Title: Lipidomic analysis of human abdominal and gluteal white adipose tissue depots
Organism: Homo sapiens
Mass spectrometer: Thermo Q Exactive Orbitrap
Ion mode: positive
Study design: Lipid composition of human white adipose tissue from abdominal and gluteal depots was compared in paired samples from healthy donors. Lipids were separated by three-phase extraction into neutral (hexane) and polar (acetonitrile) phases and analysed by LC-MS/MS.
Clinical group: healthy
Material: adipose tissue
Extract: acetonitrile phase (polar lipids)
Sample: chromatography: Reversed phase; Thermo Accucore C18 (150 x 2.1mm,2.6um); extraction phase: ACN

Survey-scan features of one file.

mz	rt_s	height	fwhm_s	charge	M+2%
376.326	155	4.0e4	29	-	-
419.248	155	3.8e4	38	-	-
505.128	155	3.7e4	11	-	-
482.325	158	4.8e5	13	-	-
735.421	158	4.3e5	13	-	-
478.294	158	4.0e5	21	1	-
336.311	158	3.2e5	19	1	-
438.323	158	3.0e5	11	-	-
319.285	158	2.9e5	19	1	-
758.497	158	1.8e5	11	-	-
514.378	158	1.7e5	29	2	-
390.298	158	6.3e4	11	-	-
528.310	158	5.8e4	13	-	-
563.390	158	5.8e4	43	-	-
305.247	158	4.9e4	67	-	-
510.391	158	3.7e4	67	-	-
850.544	158	3.6e4	19	-	-
730.465	161	5.3e5	13	-	-
375.251	161	2.9e5	13	-	-
334.311	161	1.7e5	8	-	-
316.285	161	1.3e5	19	-	-
373.900	161	7.5e4	121	-	-
441.888	161	7.5e4	123	-	-
604.443	161	7.0e4	11	-	-
285.243	161	5.8e4	78	-	-
334.876	161	4.8e4	99	-	-
613.427	163	3.0e5	19	1	-
492.365	163	1.6e5	27	2	-
331.225	163	1.6e5	11	-	-
384.311	163	1.2e5	21	-	-
326.269	163	1.1e5	11	-	-
635.409	163	6.9e4	16	-	-
560.417	163	6.9e4	16	-	-
292.285	163	5.9e4	16	-	-
453.167	163	4.2e4	16	-	-
253.180	166	2.5e5	19	-	-
470.352	166	2.1e5	16	2	-
275.259	166	1.7e5	24	-	-
311.295	166	1.6e5	16	-	-
320.316	166	5.8e4	19	-	-
